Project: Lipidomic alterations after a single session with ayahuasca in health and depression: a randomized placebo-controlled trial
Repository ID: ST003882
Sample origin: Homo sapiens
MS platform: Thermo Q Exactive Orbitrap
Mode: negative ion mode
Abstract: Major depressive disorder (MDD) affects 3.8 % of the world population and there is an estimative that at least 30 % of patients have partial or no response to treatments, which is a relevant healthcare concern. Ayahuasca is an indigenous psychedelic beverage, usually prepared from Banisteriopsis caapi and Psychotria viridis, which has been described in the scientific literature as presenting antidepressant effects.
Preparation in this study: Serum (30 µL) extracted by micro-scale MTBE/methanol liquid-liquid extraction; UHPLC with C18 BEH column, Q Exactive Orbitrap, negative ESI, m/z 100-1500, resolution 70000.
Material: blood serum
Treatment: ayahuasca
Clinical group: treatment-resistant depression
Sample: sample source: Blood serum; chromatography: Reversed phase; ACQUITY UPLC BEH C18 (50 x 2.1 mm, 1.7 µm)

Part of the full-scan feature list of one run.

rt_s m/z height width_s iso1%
621 187.0977 2.9e5 21 -
621 331.1765 2.2e5 5 -
621 621.2998 2.1e5 4 -
621 743.3347 2.0e5 5 -
621 157.0506 1.9e5 22 -
622 535.3861 4.6e5 41 -
622 238.9897 4.3e5 49 -
622 616.2716 3.8e5 20 -
622 449.0984 2.8e5 25 -
622 675.3486 2.1e5 6 -
622 306.0269 1.9e5 9 -
622 126.9871 1.7e5 3 -
622 330.9472 1.6e5 7 -
623 790.5610 3.7e5 34 -
623 512.8563 3.1e5 6 -
623 760.5697 2.8e5 13 -
623 155.0714 2.8e5 53 -
623 254.9067 2.4e5 6 -
623 393.2678 2.1e5 6 -
623 239.1288 1.9e5 27 -
623 216.9185 1.9e5 27 -
623 465.0409 1.7e5 6 -
623 517.3000 4.3e5 37 -
623 526.3315 3.6e5 26 -
623 178.1238 2.7e5 28 -
623 395.3897 2.6e5 5 -
623 283.1917 2.3e5 9 -
623 387.2028 2.1e5 30 -
623 401.2182 2.1e5 11 -
623 643.5542 1.9e5 4 -
623 478.9859 1.8e5 11 -
623 359.2080 1.7e5 7 -
624 355.0108 4.4e5 84 -
624 396.9831 3.3e5 33 -
624 442.9800 2.7e5 14 -
624 332.8842 2.6e5 12 -
624 316.9247 2.2e5 10 -
624 612.3672 2.2e5 7 -
624 709.3453 1.4e5 6 -
625 390.9142 5.7e5 33 -
625 255.9489 4.6e5 15 -
625 621.2080 3.2e5 23 -
625 968.8251 2.8e5 5 -
625 767.2865 2.5e5 15 -
625 183.0331 2.4e5 37 -
625 465.4313 2.3e5 20 -
625 396.8766 2.2e5 11 -
625 211.1340 2.0e5 9 -
626 743.2954 5.8e5 26 -
626 187.0099 5.4e5 56 -
626 330.8928 5.0e5 42 -
626 969.8291 2.9e5 4 -
626 437.2767 2.8e5 34 -
626 235.9538 2.5e5 30 -
626 717.3383 2.3e5 9 -
626 101.0608 2.2e5 29 -
626 364.8893 2.2e5 21 -
626 855.5930 1.7e5 10 -
626 311.9019 4.3e5 29 -
626 550.8402 3.3e5 22 -
626 383.9839 2.9e5 5 -
626 695.6309 2.7e5 5 -
626 510.9188 2.5e5 15 -
626 537.0159 2.2e5 19 -
626 507.4788 2.0e5 10 -
627 336.9520 3.1e5 37 -
627 253.2174 2.9e5 10 -
627 354.9257 2.1e5 5 -
628 288.9093 5.8e5 39 -
628 293.8915 5.0e5 16 -
628 744.2959 4.0e5 19 -
628 294.8885 3.3e5 33 -
628 228.2049 2.7e5 5 -
628 544.2316 2.7e5 8 -
628 155.9470 5.6e5 31 -
628 370.8690 5.2e5 34 -
628 408.8702 3.8e5 28 -
628 472.9171 3.8e5 43 -
628 376.8917 2.7e5 8 -
628 173.0455 2.4e5 19 -
628 300.9123 2.3e5 13 -
628 512.8385 2.1e5 4 -
628 350.9479 2.0e5 4 -
629 596.5266 5.4e5 4 -
629 336.9099 5.4e5 48 -
629 216.9944 4.9e5 96 -
629 765.3414 4.6e5 18 -
629 950.6107 4.0e5 28 -
629 448.9972 3.9e5 55 -
629 711.3425 3.2e5 16 -
629 557.3012 3.1e5 16 -
629 353.9297 2.7e5 18 -
629 334.9384 2.6e5 8 -
629 686.5703 2.1e5 4 -
630 392.9057 5.3e5 35 -
630 543.2301 4.6e5 29 -
630 256.9461 3.7e5 43 -
630 469.3116 2.6e5 17 -
630 373.0105 2.4e5 19 -
630 537.6806 2.4e5 9 -
